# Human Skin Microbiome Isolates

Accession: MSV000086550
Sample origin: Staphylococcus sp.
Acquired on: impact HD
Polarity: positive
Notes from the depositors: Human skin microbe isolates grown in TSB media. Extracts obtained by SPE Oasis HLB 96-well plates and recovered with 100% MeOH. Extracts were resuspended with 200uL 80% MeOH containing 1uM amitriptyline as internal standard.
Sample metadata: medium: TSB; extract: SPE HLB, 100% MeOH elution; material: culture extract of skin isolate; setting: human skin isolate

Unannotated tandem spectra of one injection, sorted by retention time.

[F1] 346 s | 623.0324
strong (>30%): 477.9849 540.0038 623.0318
medium (5-30%): 289.9310 331.9429 351.9515 393.9640 413.9706 415.9675 455.9831 457.9807 475.9895 541.0065 558.0149

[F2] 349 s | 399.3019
strong (>30%): 311.2813 399.3007
medium (5-30%): 312.2879

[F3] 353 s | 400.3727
strong (>30%): 311.2832
medium (5-30%): 283.2508 312.2892 398.2406 400.3715

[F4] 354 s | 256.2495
strong (>30%): 256.2491
medium (5-30%): 88.0453 102.0635
weak (<5%): 79.0211 83.0558 95.0544 158.1311 200.1859

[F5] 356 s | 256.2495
strong (>30%): 256.2490
medium (5-30%): 88.0448 102.0620
weak (<5%): 83.0541 100.0453 116.0790 130.9768 158.1348 186.1621 214.2033 238.2379

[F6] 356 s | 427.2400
strong (>30%): 311.2839
medium (5-30%): 312.2882 427.2400
weak (<5%): 315.1106

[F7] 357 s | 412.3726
strong (>30%): 311.2840
medium (5-30%): 312.2881 412.3699
weak (<5%): 410.2328

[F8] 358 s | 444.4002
strong (>30%): 311.2845
medium (5-30%): 312.2868 325.2999 444.3997

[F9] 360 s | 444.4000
strong (>30%): 311.2836
medium (5-30%): 312.2876 325.3009 444.4028

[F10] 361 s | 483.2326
strong (>30%): 142.9146 483.2310
medium (5-30%): 144.9117
weak (<5%): 481.2468

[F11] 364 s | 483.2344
strong (>30%): 142.9151 483.2349
medium (5-30%): 160.9257
weak (<5%): 144.9093

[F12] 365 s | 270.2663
strong (>30%): 270.2666
medium (5-30%): 88.0449
weak (<5%): 103.0660

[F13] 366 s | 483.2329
strong (>30%): 142.9140 483.2311

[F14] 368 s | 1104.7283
strong (>30%): 682.6397 683.6368
medium (5-30%): 282.2679 300.2782 445.0636 664.6354 665.6279 680.6589 681.6641 684.6426
weak (<5%): 265.2423

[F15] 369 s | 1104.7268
strong (>30%): 680.6539 682.6391 683.6432
medium (5-30%): 664.6202 681.6580 684.6533
weak (<5%): 282.2663 666.6240

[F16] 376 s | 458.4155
strong (>30%): 339.3176
medium (5-30%): 340.3206 458.4154
weak (<5%): 341.3250

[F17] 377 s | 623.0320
strong (>30%): 477.9850 540.0037 558.0150 623.0316
medium (5-30%): 289.9306 331.9436 351.9510 393.9640 413.9708 415.9658 455.9831 457.9781 475.9890 541.0076

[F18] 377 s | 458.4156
strong (>30%): 339.3149 340.3199
medium (5-30%): 341.3244 458.4111

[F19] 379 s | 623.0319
strong (>30%): 477.9861 540.0041 623.0314
medium (5-30%): 289.9317 331.9443 351.9517 393.9635 413.9700 415.9658 455.9823 457.9768 475.9891 541.0065 558.0148

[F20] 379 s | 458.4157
strong (>30%): 339.3154
medium (5-30%): 340.3197 458.4116
weak (<5%): 256.2478

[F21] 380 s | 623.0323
strong (>30%): 477.9855 540.0045 623.0320
medium (5-30%): 289.9311 331.9439 351.9519 393.9637 413.9708 415.9653 455.9824 457.9776 475.9895 541.0067 558.0162

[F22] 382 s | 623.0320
strong (>30%): 477.9856 540.0039 623.0315
medium (5-30%): 289.9302 331.9440 351.9508 393.9637 413.9702 415.9665 455.9825 457.9798 475.9897 541.0051 558.0136

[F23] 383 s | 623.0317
strong (>30%): 477.9854 540.0038 623.0316
medium (5-30%): 289.9312 331.9446 351.9508 393.9638 413.9703 415.9666 455.9821 457.9770 475.9894 541.0063 558.0152

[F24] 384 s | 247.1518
strong (>30%): 124.0608
medium (5-30%): 83.0285 107.0324 148.0639 165.0905
weak (<5%): 125.0638

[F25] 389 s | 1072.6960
strong (>30%): 1072.6925
weak (<5%): 184.0572

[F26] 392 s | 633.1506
strong (>30%): 633.1492
medium (5-30%): 301.0494 355.0658 357.0597
weak (<5%): 223.0467 287.0005 299.0536 356.0625 358.0601 361.0229 372.0864 431.0849

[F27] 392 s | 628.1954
strong (>30%): 223.0474 355.0601
medium (5-30%): 73.0141 225.0267 284.9971 299.0505 300.0494 356.0631 357.0583 359.0202 360.0223 371.0957 372.0901 625.0360

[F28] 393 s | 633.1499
strong (>30%): 633.1505
medium (5-30%): 355.0610 356.0649 357.0587
weak (<5%): 73.0131 223.0473 225.0269 284.9944 286.9951 299.0554 301.0494 358.0598 361.0220 373.0895

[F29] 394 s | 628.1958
strong (>30%): 223.0472 284.9975 299.0502 355.0608 356.0620
medium (5-30%): 73.0135 224.0462 225.0278 226.0250 300.0491 357.0595 359.0178 360.0216 371.0934

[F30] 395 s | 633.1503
strong (>30%): 633.1505
medium (5-30%): 299.0505 301.0474 356.0623 357.0597
weak (<5%): 223.0487 225.0275 225.0431 285.9975 286.9966 300.0503 355.0633 358.0594 361.0195

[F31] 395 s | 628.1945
strong (>30%): 223.0471 284.9964 299.0505 355.0613 356.0614
medium (5-30%): 224.0485 225.0272 285.9965 300.0510 357.0583 359.0199 371.0935 372.0943 625.0366

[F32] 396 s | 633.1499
strong (>30%): 633.1498
medium (5-30%): 223.0477 284.9971 299.0478 301.0492 355.0612 356.0587 357.0599
weak (<5%): 225.0347 285.9990 286.9971 300.0497 358.0575 360.0203

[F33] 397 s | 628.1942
strong (>30%): 223.0486 284.9980 299.0505 355.0624 356.0658
medium (5-30%): 225.0280 285.9977 300.0487 357.0580 359.0214 371.0924 372.0972 429.0849 625.0338

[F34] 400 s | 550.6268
strong (>30%): 550.6270
medium (5-30%): 494.0069
weak (<5%): 296.3138

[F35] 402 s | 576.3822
strong (>30%): 576.3854
medium (5-30%): 184.8711 573.4427 574.4444

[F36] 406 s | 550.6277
strong (>30%): 550.6266
weak (<5%): 298.3381

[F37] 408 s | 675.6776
strong (>30%): 338.3326
medium (5-30%): 81.0376 97.0718 121.0740 128.0803 135.0922 139.0860 149.1084 191.1588 240.2189 303.2926 321.3054 322.3070 339.3349

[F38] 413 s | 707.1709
strong (>30%): 707.1703
medium (5-30%): 355.0615 357.0592 361.0168
weak (<5%): 223.0499 225.0267 284.9972 299.0533 300.0529 301.0458 356.0618 359.0193 360.0194 431.0835

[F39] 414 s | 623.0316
strong (>30%): 477.9857 540.0042 623.0316
medium (5-30%): 289.9314 331.9443 351.9510 393.9632 413.9711 415.9665 455.9826 457.9796 475.9898 541.0066 558.0155

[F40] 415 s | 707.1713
strong (>30%): 707.1703
medium (5-30%): 355.0621 357.0606
weak (<5%): 223.0464 225.0382 284.9964 299.0525 301.0484 356.0638 358.0614 359.0211 360.0194 361.0180 431.0801

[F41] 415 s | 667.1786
strong (>30%): 341.0102 359.0197 360.0198 429.0848
medium (5-30%): 149.0212 167.0333 221.0677 225.0268 239.0817 255.2166 299.0509 355.0612 361.0160 664.7319

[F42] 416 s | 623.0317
strong (>30%): 477.9859 540.0039 623.0317
medium (5-30%): 289.9322 331.9434 351.9514 393.9633 413.9715 415.9682 455.9828 457.9796 475.9904 541.0052 558.0148

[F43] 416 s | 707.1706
strong (>30%): 707.1714
medium (5-30%): 355.0610 356.0612 357.0582
weak (<5%): 223.0478 225.0435 284.9964 286.9972 299.0526 301.0487 361.0171 373.0887 430.0810 431.0829

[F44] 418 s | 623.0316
strong (>30%): 477.9854 540.0038 558.0146 623.0309
medium (5-30%): 289.9315 331.9437 351.9505 393.9638 413.9703 415.9651 455.9817 457.9783 475.9890 541.0059

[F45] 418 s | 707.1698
strong (>30%): 707.1694
medium (5-30%): 355.0653 361.0162
weak (<5%): 73.0117 184.8701 224.0495 285.0023 299.0505 301.0432 356.0695 357.0613 358.0603 431.0870 705.4782

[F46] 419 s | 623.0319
strong (>30%): 477.9856 540.0041 623.0321
medium (5-30%): 289.9322 331.9446 351.9516 393.9643 413.9708 415.9668 455.9834 457.9799 475.9901 541.0060 558.0154

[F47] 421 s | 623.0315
strong (>30%): 477.9848 540.0038 623.0322
medium (5-30%): 289.9306 331.9439 351.9513 393.9630 413.9705 415.9667 455.9828 457.9774 475.9896 541.0068 558.0146

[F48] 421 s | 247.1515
strong (>30%): 124.0606
medium (5-30%): 107.0319 125.0634 148.0649 165.0923

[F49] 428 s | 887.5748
strong (>30%): 887.5753
weak (<5%): 184.0605 645.3483 646.3518 757.6065 884.6198 885.5630

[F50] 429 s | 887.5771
strong (>30%): 887.5706
weak (<5%): 645.3506 885.5486 885.6962

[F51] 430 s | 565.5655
strong (>30%): 282.2666 310.2990
medium (5-30%): 184.8718 281.2834 283.2661 284.2809 299.2928 300.2973 309.3133 311.2993 312.3092 327.3269 328.3338
weak (<5%): 208.1873

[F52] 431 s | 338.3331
strong (>30%): 95.0551 97.0711 100.0484 102.0633 107.0589 109.0766 116.0796 135.0928 256.2491 336.1084
medium (5-30%): 81.0390 111.0517 156.1230 338.3335

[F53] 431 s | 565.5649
strong (>30%): 282.2660 310.2993
medium (5-30%): 281.2834 283.2660 284.2855 299.2923 309.3139 311.2993 312.3155 327.3256 565.5655
weak (<5%): 328.3306 562.4479 563.3766

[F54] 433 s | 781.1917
strong (>30%): 781.1881
medium (5-30%): 284.9957 299.0514 300.0531 301.0489 355.0622 356.0634 357.0594 359.0198 361.0233 371.0946 373.0898
weak (<5%): 358.0568 430.0769

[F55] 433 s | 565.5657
strong (>30%): 282.2684 299.2939 310.3007
medium (5-30%): 281.2827 283.2725 284.2808 309.3155 311.3014 312.3144 327.3273 565.5662
weak (<5%): 328.3279 563.3766 563.4143

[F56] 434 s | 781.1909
strong (>30%): 781.1913
medium (5-30%): 284.9974 299.0511 301.0471 355.0616 356.0603 357.0583 359.0207 361.0174
weak (<5%): 223.0468 225.0358 300.0511 371.0937 373.0926

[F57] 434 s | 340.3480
strong (>30%): 340.3481
medium (5-30%): 88.0446 97.0720 102.0631 114.0642 135.0904 256.2480 338.3304
weak (<5%): 79.0224 85.0706 97.0378 99.0809 100.0471 121.0734

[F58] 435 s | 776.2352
strong (>30%): 223.0473 299.0505 355.0615 356.0624 359.0190 371.0923
medium (5-30%): 225.0270 284.9972 300.0508 341.0084 357.0590 360.0210 372.0948 429.0847

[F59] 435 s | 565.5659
strong (>30%): 282.2667 310.3002
medium (5-30%): 281.2844 283.2692 284.2782 299.2954 309.3183 311.3034 312.3106 327.3268 328.3292 565.5641
weak (<5%): 300.3004 563.3698

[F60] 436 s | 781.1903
strong (>30%): 781.1900
medium (5-30%): 223.0462 284.9977 299.0507 300.0522 301.0512 355.0612 356.0609 357.0597 358.0589 359.0205 361.0184 371.0930 431.0798
